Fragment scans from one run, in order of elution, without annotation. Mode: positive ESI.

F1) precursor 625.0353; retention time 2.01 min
minor:
477.989 / 540.006 / 558.017
major:
622.029 / 623.032

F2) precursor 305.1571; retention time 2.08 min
major:
137.061 / 305.157

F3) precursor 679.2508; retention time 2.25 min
minor:
338.110
major:
337.105 / 365.135 / 366.141

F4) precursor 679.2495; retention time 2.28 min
minor:
338.106
major:
337.105 / 365.136 / 366.138

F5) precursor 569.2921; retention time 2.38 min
minor:
86.099 / 105.034 / 168.100 / 210.115 / 230.138 / 277.189 / 325.200 / 335.196 / 337.105 / 372.224 / 389.225 / 533.271 / 534.276
major:
164.108 / 196.132 / 245.189 / 323.197 / 324.201 / 353.210 / 371.217

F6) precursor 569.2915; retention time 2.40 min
minor:
86.099 / 91.039 / 145.048 / 164.107 / 186.115 / 194.120 / 210.114 / 212.129 / 230.138 / 245.191 / 335.201 / 354.213 / 372.224 / 389.230 / 392.192 / 533.263 / 534.281
major:
196.133 / 323.196 / 324.199 / 353.203 / 371.220

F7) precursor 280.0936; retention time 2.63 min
minor:
93.056 / 95.061 / 109.047 / 110.060 / 122.072 / 125.090 / 157.014 / 186.034 / 205.048 / 214.120
major:
92.050 / 108.045 / 124.087 / 156.012 / 204.044 / 213.114

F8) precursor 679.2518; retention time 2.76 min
minor:
338.108
major:
337.105 / 365.135 / 366.139

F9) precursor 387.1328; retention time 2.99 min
minor:
195.035 / 232.060 / 250.067
major:
213.044 / 231.054 / 249.065

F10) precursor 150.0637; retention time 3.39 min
minor:
96.055 / 106.046
major:
77.040 / 95.050 / 105.035

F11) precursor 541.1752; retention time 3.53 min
minor:
181.047 / 246.076 / 264.084 / 265.083 / 281.092 / 285.058 / 337.110 / 351.177 / 389.091 / 415.163 / 420.143 / 471.128 / 539.284
major:
227.059 / 245.069 / 263.081 / 371.082 / 419.139 / 541.178

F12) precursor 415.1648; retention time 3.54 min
minor:
171.033 / 189.043 / 207.054 / 209.050 / 246.075 / 264.084 / 281.091 / 415.164
major:
227.059 / 245.070 / 263.081

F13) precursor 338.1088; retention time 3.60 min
minor:
169.022 / 255.113
major:
107.051 / 151.008 / 185.051 / 249.102 / 303.206 / 321.218 / 322.225 / 338.109

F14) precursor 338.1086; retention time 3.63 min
major:
105.033 / 131.003 / 321.218 / 338.110

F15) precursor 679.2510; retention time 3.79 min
minor:
338.108 / 367.143
major:
337.105 / 365.137 / 366.140

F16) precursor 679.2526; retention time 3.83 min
minor:
338.109 / 365.074 / 367.140
major:
337.106 / 365.136 / 366.141

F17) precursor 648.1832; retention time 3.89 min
minor:
334.066 / 335.061 / 335.185
major:
333.064 / 337.106 / 338.110

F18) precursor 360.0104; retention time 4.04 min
minor:
106.037 / 149.060 / 164.080 / 285.065
major:
105.034 / 163.076

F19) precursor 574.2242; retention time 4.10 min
minor:
89.059 / 154.933 / 172.943 / 177.947 / 190.955 / 195.957 / 208.965 / 261.112 / 338.114 / 366.138 / 389.203 / 407.209 / 451.151 / 470.165 / 489.166 / 572.038
major:
213.970 / 337.107 / 365.137 / 469.161 / 487.169 / 488.172

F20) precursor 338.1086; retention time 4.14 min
major:
105.035 / 107.049 / 149.010 / 149.059 / 167.026 / 338.111

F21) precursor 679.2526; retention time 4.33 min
minor:
338.108
major:
337.105 / 365.137 / 366.140

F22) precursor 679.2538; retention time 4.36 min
minor:
338.111
major:
337.106 / 365.137 / 366.139

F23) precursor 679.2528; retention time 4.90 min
minor:
338.109
major:
337.106 / 365.138 / 366.141

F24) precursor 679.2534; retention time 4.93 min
minor:
338.112 / 367.145
major:
337.106 / 365.137 / 366.140

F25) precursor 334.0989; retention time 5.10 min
minor:
150.065
major:
105.035 / 149.061

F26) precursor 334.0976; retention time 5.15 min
minor:
150.064 / 215.023
major:
105.034 / 149.061

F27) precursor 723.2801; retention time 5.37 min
minor:
337.104 / 411.170
major:
409.163 / 410.167

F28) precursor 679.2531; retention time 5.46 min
minor:
338.110
major:
337.106 / 365.138 / 366.142

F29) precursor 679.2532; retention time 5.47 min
minor:
338.112
major:
337.105 / 365.137 / 366.140

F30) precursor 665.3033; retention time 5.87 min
minor:
213.084 / 231.092 / 248.092 / 261.099 / 269.107 / 273.103 / 287.117 / 333.176 / 335.226 / 337.105 / 352.187 / 622.026 / 665.307
major:
229.078 / 247.087 / 351.188 / 353.203 / 369.198 / 370.201 / 371.211 / 387.207 / 663.415

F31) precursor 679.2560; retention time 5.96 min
minor:
338.109
major:
337.106 / 365.137 / 366.139

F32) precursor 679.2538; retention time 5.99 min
minor:
338.110 / 367.147
major:
337.107 / 365.138 / 366.140

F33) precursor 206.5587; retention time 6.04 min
minor:
77.040 / 106.040 / 117.002 / 150.985 / 160.991 / 168.995 / 198.019
major:
95.048 / 105.036 / 179.001 / 197.013

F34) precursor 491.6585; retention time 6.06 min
minor:
150.064 / 179.002 / 197.013 / 267.056 / 285.065 / 335.102 / 345.066 / 371.081 / 389.094 / 390.096 / 476.114
major:
105.035 / 149.061 / 215.024 / 334.098 / 475.110

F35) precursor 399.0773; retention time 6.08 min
minor:
133.972 / 149.012 / 203.058 / 247.087 / 267.054 / 285.068 / 356.230 / 373.185 / 374.234 / 391.238 / 399.077
major:
105.035 / 149.061 / 179.004 / 197.016 / 215.023 / 337.204 / 355.216 / 373.227

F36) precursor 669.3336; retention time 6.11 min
minor:
355.215 / 392.241 / 622.025 / 669.336
major:
373.227 / 374.231 / 391.239

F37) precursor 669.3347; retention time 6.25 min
minor:
338.107 / 355.181 / 356.225 / 365.136 / 371.211 / 374.229 / 391.196 / 392.241
major:
337.104 / 355.217 / 373.227 / 391.239 / 622.033 / 669.329

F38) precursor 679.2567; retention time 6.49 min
minor:
338.110
major:
337.106 / 365.138 / 366.141

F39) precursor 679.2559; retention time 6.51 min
minor:
338.111
major:
337.106 / 365.138 / 366.142

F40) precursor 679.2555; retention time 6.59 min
minor:
335.193 / 339.111 / 353.203
major:
337.107 / 338.111 / 365.138 / 366.142

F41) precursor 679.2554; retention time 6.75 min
minor:
337.207 / 338.111
major:
337.107 / 365.138 / 366.142

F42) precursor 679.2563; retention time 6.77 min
minor:
338.110
major:
337.107 / 365.138 / 366.141

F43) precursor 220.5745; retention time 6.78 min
minor:
77.040 / 106.041 / 117.000 / 150.985 / 160.993 / 168.998 / 198.017 / 216.031
major:
95.051 / 105.036 / 179.004 / 197.014 / 215.025

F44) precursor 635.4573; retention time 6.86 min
minor:
133.088 / 319.197 / 320.199 / 338.112 / 339.204 / 351.189 / 352.189 / 356.217 / 357.202 / 366.134 / 369.199 / 370.201 / 373.227 / 427.365 / 617.340 / 633.411
major:
337.110 / 337.207 / 338.210 / 355.219 / 365.141

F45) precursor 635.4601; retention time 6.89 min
minor:
89.062 / 247.208 / 338.110 / 339.196 / 351.187 / 356.220 / 365.140 / 369.195 / 370.198 / 373.230 / 633.396
major:
319.197 / 337.108 / 337.207 / 338.210 / 355.218

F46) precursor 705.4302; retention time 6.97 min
minor:
89.061 / 121.064 / 133.088 / 144.077 / 166.093 / 177.114 / 221.141 / 247.208 / 291.238 / 337.209 / 366.144 / 407.061 / 407.206 / 409.056 / 451.235 / 495.260 / 663.409 / 702.423 / 702.920 / 703.419
major:
365.139 / 705.427

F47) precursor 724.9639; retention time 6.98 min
major:
89.061 / 102.068 / 121.067 / 133.088 / 144.077 / 166.090 / 177.112 / 210.117 / 247.209 / 291.233 / 337.107 / 337.208 / 365.140 / 451.235 / 495.262 / 670.391 / 701.401 / 721.479 / 722.473

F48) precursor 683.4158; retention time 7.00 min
minor:
85.104 / 89.060 / 133.087 / 147.081 / 155.104 / 165.095 / 166.093 / 177.112 / 247.206 / 291.235 / 338.111 / 365.088 / 367.145 / 451.240 / 617.868 / 680.399 / 680.901 / 681.414
major:
337.106 / 365.139 / 366.142 / 683.416

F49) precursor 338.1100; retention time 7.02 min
major:
105.035 / 215.025 / 338.109

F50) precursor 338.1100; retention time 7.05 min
major:
149.012 / 338.114

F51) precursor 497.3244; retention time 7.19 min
minor:
89.062 / 133.088 / 177.111 / 241.217 / 277.101 / 371.217 / 451.203 / 494.813 / 495.317
major:
494.313 / 497.324

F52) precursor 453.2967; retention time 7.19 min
minor:
80.056 / 89.061 / 102.068 / 133.086 / 251.083 / 371.178 / 371.214 / 451.296
major:
450.289 / 450.791 / 453.295

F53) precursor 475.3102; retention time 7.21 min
minor:
85.103 / 89.061 / 133.091 / 177.113 / 197.012 / 215.026 / 433.184 / 449.159 / 472.797 / 473.798
major:
472.302 / 473.344 / 475.309

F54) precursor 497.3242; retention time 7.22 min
minor:
89.062 / 133.087 / 144.077 / 177.115 / 303.186 / 494.821 / 495.319
major:
494.316 / 497.324

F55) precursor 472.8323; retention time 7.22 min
major:
133.086 / 144.078 / 177.118 / 251.083 / 277.096

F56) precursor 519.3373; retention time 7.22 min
minor:
89.063 / 133.087 / 144.080 / 177.114 / 184.079 / 188.112 / 449.173 / 516.324 / 516.824
major:
517.375 / 519.336

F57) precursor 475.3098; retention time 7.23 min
minor:
89.061 / 133.085 / 144.075 / 277.097 / 333.195 / 389.081 / 411.133 / 473.303 / 473.798
major:
472.302 / 472.805 / 473.347 / 475.310

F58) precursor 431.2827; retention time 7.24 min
minor:
89.060 / 105.036 / 303.181 / 406.270 / 407.066 / 429.781
major:
133.089 / 149.062 / 215.024 / 409.062 / 428.274 / 428.775 / 429.239 / 429.322 / 431.284

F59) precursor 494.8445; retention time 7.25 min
major:
85.103 / 89.060 / 105.035 / 133.087 / 333.184 / 375.201

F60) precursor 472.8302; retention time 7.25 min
major:
89.060 / 133.086 / 177.114 / 207.054 / 450.291 / 471.301

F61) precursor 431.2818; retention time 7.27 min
minor:
105.036 / 133.085 / 149.062 / 179.000 / 197.011 / 215.027 / 277.095 / 387.236 / 406.261 / 407.063
major:
428.274 / 428.779 / 429.321 / 431.283

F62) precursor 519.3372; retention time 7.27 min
minor:
133.089 / 337.109 / 463.254 / 516.327 / 516.831
major:
517.376 / 519.335

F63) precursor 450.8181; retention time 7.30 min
major:
89.062 / 133.085 / 277.094 / 289.166 / 407.061

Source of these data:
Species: Homo sapiens
Mass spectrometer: maXis
Preparation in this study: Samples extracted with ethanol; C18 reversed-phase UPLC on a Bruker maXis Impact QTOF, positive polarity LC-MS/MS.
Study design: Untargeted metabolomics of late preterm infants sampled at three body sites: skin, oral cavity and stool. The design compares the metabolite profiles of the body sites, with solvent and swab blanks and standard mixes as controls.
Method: C18 RP-UPLC maXis Impact positive mode
Material: feces
Clinical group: healthy late preterm infant
Accession: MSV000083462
